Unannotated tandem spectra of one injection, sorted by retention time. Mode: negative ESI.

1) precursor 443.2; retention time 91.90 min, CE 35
strong (>30%): 387.4
medium (5-30%): 136.0 159.6 195.3 219.1 271.1 293.2 295.3 337.4 339.6 353.1 355.2 370.9 375.1 381.3 388.4 389.5 399.4 400.6 405.3 424.3 425.3 426.3
weak (<5%): 235.3 255.1 259.2 297.2 299.3

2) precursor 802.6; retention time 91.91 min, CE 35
strong (>30%): 742.6
medium (5-30%): 279.4 756.5 785.0
weak (<5%): 767.0

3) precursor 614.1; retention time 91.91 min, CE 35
strong (>30%): 407.4 568.2 571.6 596.4
medium (5-30%): 221.9 249.1 292.5 325.2 451.3 458.4 462.4 491.3 496.3 533.7 539.5 542.8 545.1 553.5 554.4 559.5 569.8 570.4 577.6 595.2 597.2 597.9 606.7
weak (<5%): 399.2

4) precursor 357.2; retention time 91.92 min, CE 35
strong (>30%): 339.3
medium (5-30%): 257.2 271.2 299.3 323.3 341.3
weak (<5%): 201.2 215.2 217.3 243.2 263.2 269.2 285.3 297.3 313.2

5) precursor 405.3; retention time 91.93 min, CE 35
strong (>30%): 387.3
medium (5-30%): 341.4 359.2 361.2 388.7
weak (<5%): 313.6 361.9 389.6 405.2

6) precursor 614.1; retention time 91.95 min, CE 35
strong (>30%): 372.1 504.3 505.5 543.2 556.1 567.3 568.0 570.6 578.4 596.5 597.1 598.9
medium (5-30%): 323.1 499.6 517.2 546.6 554.4 568.7 573.9 576.3 599.5 605.6

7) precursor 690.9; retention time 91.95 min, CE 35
strong (>30%): 644.8 672.1 690.6
medium (5-30%): 263.2 339.2 355.6 357.6 473.2 491.7 537.5 547.6 583.4 586.3 587.2 603.2 609.3 618.8 627.5 643.8 646.8 652.8 655.0 663.9 668.9 672.8 673.6
weak (<5%): 328.1 633.7

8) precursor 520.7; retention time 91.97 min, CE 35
strong (>30%): 476.4 502.5 503.4 504.5
medium (5-30%): 265.3 267.1 369.2 448.1 467.5 474.2 475.7 477.4 482.0 484.2 487.8 505.5 513.6 514.3 518.1 521.0
weak (<5%): 311.3 315.2 392.4 437.1 446.3 458.4 485.7 517.2

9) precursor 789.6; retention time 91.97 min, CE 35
strong (>30%): 459.3 742.6 743.7 751.8 753.3 765.7 770.7 771.8 789.6
medium (5-30%): 358.1 417.1 456.3 457.3 458.5 512.0 518.9 521.8 636.6 689.5 691.5 709.3 725.5 746.1 760.3 775.7

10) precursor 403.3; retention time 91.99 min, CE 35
strong (>30%): 339.4 357.0 384.8 385.4 387.4
medium (5-30%): 145.2 149.1 203.1 291.2 311.3 359.5 367.1
weak (<5%): 135.2 245.2 345.2 368.2 369.2

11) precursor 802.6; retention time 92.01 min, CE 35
strong (>30%): 742.6 743.5
medium (5-30%): 701.6 719.2 756.9 773.8 785.4
weak (<5%): 255.3 481.4 744.2 767.2 772.8

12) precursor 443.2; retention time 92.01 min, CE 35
strong (>30%): 381.1
medium (5-30%): 271.3 341.7 353.3 388.4 389.3 390.4 399.5 427.2
weak (<5%): 300.1 329.2 335.6 361.1 398.7 407.4

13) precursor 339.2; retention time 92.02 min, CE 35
strong (>30%): 321.2
medium (5-30%): 183.1 269.1 271.3 285.1 295.2 322.2 323.2
weak (<5%): 184.1 276.4

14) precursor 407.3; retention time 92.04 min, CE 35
strong (>30%): 389.4
medium (5-30%): 343.3

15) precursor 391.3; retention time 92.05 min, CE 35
strong (>30%): 345.2 373.4
medium (5-30%): 327.3 372.5
weak (<5%): 337.2 347.3

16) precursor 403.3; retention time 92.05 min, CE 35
strong (>30%): 339.4 357.2 385.3 387.3
medium (5-30%): 307.2 337.6 359.1 367.1 371.3 372.4 375.2 384.2 386.3 397.3
weak (<5%): 151.0 153.0 188.9 213.0 241.3 259.3 261.2 291.1 305.3 313.6 321.5 335.0 345.1

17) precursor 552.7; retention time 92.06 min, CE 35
strong (>30%): 456.4 534.4 535.2
medium (5-30%): 203.9 219.9 221.9 354.6 369.2 370.0 397.3 455.3 457.5 489.5 490.8 491.5 506.2 507.2 508.4 509.3 514.3 516.2 525.5 535.9 544.8
weak (<5%): 171.1 330.3 479.4 552.7

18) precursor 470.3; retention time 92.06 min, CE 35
strong (>30%): 426.4 451.3 452.3
medium (5-30%): 416.5 434.3 435.0 442.5 453.4 455.5
weak (<5%): 256.0 271.3 411.4 433.4 443.3

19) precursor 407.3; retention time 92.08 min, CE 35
strong (>30%): 389.3
medium (5-30%): 343.4

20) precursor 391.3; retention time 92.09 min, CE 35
strong (>30%): 345.3 373.4
medium (5-30%): 327.4 337.1 347.2 371.3 372.5
weak (<5%): 291.5 344.6 348.0 374.5 375.5 376.4

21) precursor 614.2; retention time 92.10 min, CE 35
strong (>30%): 568.4 570.6 595.5 596.6
medium (5-30%): 342.2 342.9 388.8 490.7 497.4 517.5 537.5 546.3 548.1 551.3 569.5 576.4 578.6 582.7 584.9 614.1
weak (<5%): 172.9 207.2 271.4

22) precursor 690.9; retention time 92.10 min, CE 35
strong (>30%): 384.5 644.6 645.6 672.7 673.5 691.0
medium (5-30%): 392.0 435.0 544.3 582.1 587.5 601.0 647.2 653.9 654.9 655.6 674.7
weak (<5%): 292.2 434.0 630.7 675.7

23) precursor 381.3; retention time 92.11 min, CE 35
strong (>30%): 313.2 337.2 363.2
medium (5-30%): 118.9 169.0 175.1 283.2 301.7 319.2 334.2 335.2 336.2 344.2 361.1 363.9 365.5
weak (<5%): 137.3 332.5 338.1

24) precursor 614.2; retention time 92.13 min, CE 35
strong (>30%): 567.3 569.8 595.1 595.8
medium (5-30%): 282.8 312.2 334.0 368.4 372.2 389.6 423.1 428.3 440.4 455.6 512.2 551.6 553.4 555.9 568.2 570.4 578.3 579.1 583.3 584.5 596.8 597.7 605.7 614.0

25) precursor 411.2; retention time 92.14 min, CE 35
strong (>30%): 339.4 392.5 393.4 395.1
medium (5-30%): 281.4 315.2 337.4 349.5 353.1 357.2 365.2 366.9 367.6 368.6 374.9 391.3
weak (<5%): 255.1 297.7 305.2 325.7 341.4 343.3 375.5 390.3

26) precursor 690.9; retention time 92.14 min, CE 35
strong (>30%): 644.4 645.0 672.4 673.5 690.7
medium (5-30%): 307.0 329.5 341.3 349.2 355.0 412.2 551.2 581.5 582.3 596.9 606.1 613.7 632.3 642.9 643.7 646.7 650.1 654.3 655.1 662.5 674.6 677.6
weak (<5%): 457.4

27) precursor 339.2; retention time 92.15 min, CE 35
strong (>30%): 321.2
medium (5-30%): 183.0 271.2 285.0 295.3 319.0 322.3 323.3
weak (<5%): 170.1 197.2 245.2 275.2 311.5

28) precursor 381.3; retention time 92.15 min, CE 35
strong (>30%): 313.2 363.1
medium (5-30%): 211.2 217.4 230.8 255.0 319.0 321.4 333.5 337.3 341.3 343.1 345.2 353.6 364.0 381.1
weak (<5%): 168.8 213.1 297.3 309.1 361.1 365.4

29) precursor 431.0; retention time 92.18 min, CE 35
strong (>30%): 168.9 281.1 341.5 412.2 413.0
medium (5-30%): 211.3 257.2 266.2 317.1 331.4 334.2 339.6 342.3 345.1 353.1 358.4 359.6 386.4 387.1 389.5 395.4 403.0 409.0 411.1 414.0 415.2 416.2 431.2

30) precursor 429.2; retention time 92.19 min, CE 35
strong (>30%): 339.3 341.3 411.0
medium (5-30%): 159.0 175.6 263.4 267.4 307.4 313.0 327.2 337.3 343.4 357.4 365.4 366.3 367.4 375.4 383.1 384.7 386.0 392.9 413.3 414.3
weak (<5%): 281.5 314.3 373.1 409.6 412.4

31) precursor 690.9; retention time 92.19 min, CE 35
strong (>30%): 323.9 644.7 672.5 690.9
medium (5-30%): 325.8 361.6 387.3 404.0 420.3 453.3 583.1 587.1 589.8 606.9 622.4 633.3 646.9 649.7 652.9 654.7 674.6 681.3 685.1
weak (<5%): 401.2 455.2 566.8 615.7

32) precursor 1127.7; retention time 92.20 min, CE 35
strong (>30%): 797.3 1059.0 1082.5 1097.3 1107.1 1109.7 1111.2
medium (5-30%): 875.6 1086.6 1091.8 1095.9 1108.6 1127.4

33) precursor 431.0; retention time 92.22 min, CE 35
strong (>30%): 169.0 281.1 340.4 412.7 413.4 415.3
medium (5-30%): 175.9 231.0 257.1 299.2 323.1 323.8 335.3 339.2 341.6 342.4 343.5 345.5 347.3 358.4 361.7 387.0 393.2 414.1
weak (<5%): 317.3 327.3 387.7 405.3

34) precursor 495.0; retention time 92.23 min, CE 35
strong (>30%): 431.1
weak (<5%): 476.5

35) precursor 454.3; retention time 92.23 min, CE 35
strong (>30%): 408.3
medium (5-30%): 407.4
weak (<5%): 435.7

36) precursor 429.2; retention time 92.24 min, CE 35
strong (>30%): 339.3 341.4 372.9 383.0 411.1
medium (5-30%): 128.9 219.2 263.0 310.4 321.3 325.4 327.4 331.1 337.4 349.3 355.6 357.2 369.5 371.4 385.2 385.9 393.0 398.3 412.1 413.3 414.3 415.2 420.1

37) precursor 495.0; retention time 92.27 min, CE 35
strong (>30%): 431.1
weak (<5%): 456.3 458.3 476.4 477.2

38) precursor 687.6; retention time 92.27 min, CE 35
strong (>30%): 641.7
medium (5-30%): 400.8
weak (<5%): 624.7 669.0 670.1 671.2 672.4

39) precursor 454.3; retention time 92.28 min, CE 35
strong (>30%): 408.4
medium (5-30%): 407.5 435.6
weak (<5%): 436.4

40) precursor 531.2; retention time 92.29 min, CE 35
strong (>30%): 495.6 496.4 513.2 514.1
medium (5-30%): 241.1 243.0 243.9 257.9 271.0 281.4 285.1 298.9 314.2 401.3 403.1 411.2 425.4 442.9 451.3 458.9 463.4 471.4 475.1 481.6 485.0 486.5 487.6 503.4

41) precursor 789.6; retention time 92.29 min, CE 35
strong (>30%): 458.3 505.2 743.3 758.5 771.5 772.5 789.5
medium (5-30%): 233.3 329.4 355.3 465.5 526.2 536.3 537.5 553.1 620.7 652.6 675.5 687.2 699.0 705.0 724.9 730.1 731.8 746.0 755.2 774.4 776.0

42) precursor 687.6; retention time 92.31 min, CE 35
strong (>30%): 641.8
medium (5-30%): 490.6 559.3 560.3 641.2 646.7 651.3 669.1 669.8 671.3 687.9
weak (<5%): 407.5 433.9 604.1 619.6 643.2 672.4

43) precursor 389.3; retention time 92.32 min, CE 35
strong (>30%): 371.3
medium (5-30%): 372.4 373.4
weak (<5%): 343.3

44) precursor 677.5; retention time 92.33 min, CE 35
strong (>30%): 605.4 613.3 631.2 633.1 640.1 641.4 658.5 659.9
medium (5-30%): 212.1 311.1 434.1 537.0 561.0 591.5 593.1 603.1 609.5 631.8 634.5 642.1 655.0 677.9
weak (<5%): 421.6 617.9

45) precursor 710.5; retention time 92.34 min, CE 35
strong (>30%): 279.2 280.3
medium (5-30%): 387.5 447.3 448.5 656.6 692.3 692.9 710.6
weak (<5%): 625.1 645.9 654.0 665.7

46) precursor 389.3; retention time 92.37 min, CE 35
strong (>30%): 371.4
medium (5-30%): 372.4 373.4
weak (<5%): 343.1

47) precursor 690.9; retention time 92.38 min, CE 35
strong (>30%): 644.7 654.4 672.5 691.0
medium (5-30%): 301.4 388.8 420.5 581.1 593.3 623.4 632.1 646.9 655.4 673.5 674.4 675.7 683.4 688.8
weak (<5%): 410.2 506.0 608.0 622.2 682.4

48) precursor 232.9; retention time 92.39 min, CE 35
strong (>30%): 214.9

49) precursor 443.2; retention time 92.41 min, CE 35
strong (>30%): 387.4 425.3
medium (5-30%): 259.4 295.2 317.5 337.4 353.4 355.3 371.0 374.9 381.5 388.4 389.3 399.2 400.7 405.4 407.4 419.5 424.6 426.2
weak (<5%): 197.2 201.1 297.3 357.8 359.1 367.7 390.2 397.2

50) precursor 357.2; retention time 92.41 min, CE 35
strong (>30%): 339.3
medium (5-30%): 201.1 285.2 299.4 313.2 323.3 341.4
weak (<5%): 187.1 215.2 229.2 257.2 269.2 271.2 273.4 321.5

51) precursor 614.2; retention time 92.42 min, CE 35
strong (>30%): 517.8 541.7 545.8 557.6 567.9 570.4 595.7
medium (5-30%): 229.1 283.0 291.0 332.7 402.1 403.2 423.4 485.5 502.9 526.6 539.5 560.3 577.7 581.2 585.8 587.7 596.7 614.2
weak (<5%): 314.1

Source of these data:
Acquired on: LTQ-FT (Thermo Fisher Scientific)
Sample: blank injection
Title: LC-MS analysis of parsley
Repository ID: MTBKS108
